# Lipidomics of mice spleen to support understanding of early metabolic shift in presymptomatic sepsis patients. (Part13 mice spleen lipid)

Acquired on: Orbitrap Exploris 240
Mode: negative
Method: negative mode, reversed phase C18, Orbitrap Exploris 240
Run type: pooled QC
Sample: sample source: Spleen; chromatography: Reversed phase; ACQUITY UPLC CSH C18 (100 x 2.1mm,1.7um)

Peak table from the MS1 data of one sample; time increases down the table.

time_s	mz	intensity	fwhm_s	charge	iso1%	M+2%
174	753.044	6.1e5	6	-	-	-
174	671.099	5.4e5	5	-	-	-
174	691.135	4.5e5	6	-	-	-
175	359.083	1.4e6	5	1	21	-
175	680.158	1.3e6	5	-	-	-
175	315.057	1.1e6	5	-	-	-
175	285.065	8.1e5	5	-	-	-
175	288.936	5.5e5	12	-	-	-
175	755.040	5.4e5	5	-	-	-
175	739.081	5.4e5	7	-	-	-
175	672.149	4.0e5	8	-	-	-
176	635.150	2.7e6	5	1	45	36
176	433.102	1.9e6	5	1	38	-
176	731.066	1.1e6	5	1	66	58
176	738.081	6.5e5	8	-	-	-
176	689.138	6.3e5	5	-	-	-
176	227.493	5.4e5	4	-	-	-
176	634.154	4.8e5	6	-	-	-
176	769.129	4.7e5	8	-	-	-
176	690.139	4.7e5	6	-	-	-
176	372.901	4.5e5	10	-	-	-
176	741.134	4.3e5	7	-	-	-
176	434.872	4.2e5	7	-	-	-
176	699.049	4.0e5	8	-	-	-
176	339.075	3.5e5	5	-	-	-
176	700.049	3.5e5	8	-	-	-
176	729.120	1.7e6	10	-	-	-
176	1277.222	1.1e6	8	1	56	38
176	767.153	5.8e5	8	-	-	-
176	357.085	4.0e5	6	-	-	-
176	391.090	3.7e5	5	-	-	-
176	752.042	3.1e5	7	-	-	-
177	1308.202	2.5e6	8	1	103	-
177	581.140	1.5e6	4	1	40	28
177	521.082	1.2e6	8	1	40	27
177	709.077	1.0e6	6	-	-	-
177	740.079	5.3e5	6	-	-	-
177	757.027	5.2e5	9	-	-	-
177	653.161	3.5e5	6	-	-	-
177	732.023	3.4e5	4	-	-	-
177	1270.227	3.0e5	8	-	-	-
178	794.029	6.7e5	11	-	-	-
178	699.124	6.5e5	8	-	-	-
178	773.990	4.5e5	3	-	-	-
178	655.068	2.2e6	7	-	-	-
178	739.013	9.5e5	10	1	51	-
178	1315.197	3.2e5	3	-	-	-
179	656.069	1.5e6	5	1	67	37
179	730.119	5.6e5	9	-	-	-
179	698.129	2.8e5	3	-	-	-
180	754.076	2.8e6	7	1	58	43
180	748.044	9.8e5	7	1	55	-
180	796.027	5.8e5	12	-	-	-
180	795.030	3.9e5	4	-	-	-
180	781.094	3.3e5	5	1	68	-
180	991.419	6.1e5	3	1	60	-
180	859.109	3.2e5	4	1	76	67
181	520.139	5.3e5	3	1	30	36
181	658.097	3.3e5	3	-	-	-
182	505.051	2.6e6	4	1	43	32
182	482.166	1.8e6	4	1	28	59
182	791.123	1.6e6	4	1	71	59
182	631.078	1.3e6	4	1	53	69
182	518.142	6.2e5	4	-	-	-
182	954.282	6.1e5	5	1	89	108
182	935.357	6.0e5	5	1	85	63
182	964.310	4.8e5	4	1	76	49
182	492.194	4.5e5	3	-	-	-
182	384.161	4.0e5	5	-	-	-
182	421.226	3.4e5	3	-	-	-
182	799.145	3.1e5	5	-	-	-
182	473.270	3.1e5	3	-	-	-
182	299.027	1.1e6	6	-	-	-
182	431.032	9.8e5	4	1	30	25
182	418.071	6.9e5	3	1	20	37
182	374.045	5.7e5	5	-	-	-
182	355.158	4.0e5	3	1	35	-
182	282.995	2.9e5	5	-	-	-
183	416.074	6.8e5	5	-	-	-
183	731.066	4.6e5	4	-	-	-
183	523.061	3.2e5	6	1	52	-
185	1309.203	3.5e5	3	-	-	-
186	651.102	9.3e5	3	1	53	-
186	711.068	8.1e5	9	1	50	40
186	670.028	4.9e5	3	-	-	-
186	1310.201	4.8e5	3	-	-	-
186	771.992	3.8e5	3	1	55	70
186	672.026	3.2e5	3	-	-	-
186	769.995	2.9e5	3	1	55	-
186	709.096	6.0e5	3	-	-	-
186	571.111	5.7e5	3	1	44	57
186	729.995	5.5e5	7	1	55	57
186	859.112	4.8e5	3	1	71	-
186	210.950	4.3e5	5	-	-	-
186	880.012	3.9e5	2	-	-	-
186	680.056	3.6e5	3	1	33	19
186	256.955	3.4e5	7	-	-	-
187	482.166	2.6e6	3	-	-	-
187	484.163	1.8e6	4	1	21	-
187	520.139	1.8e6	3	-	-	-
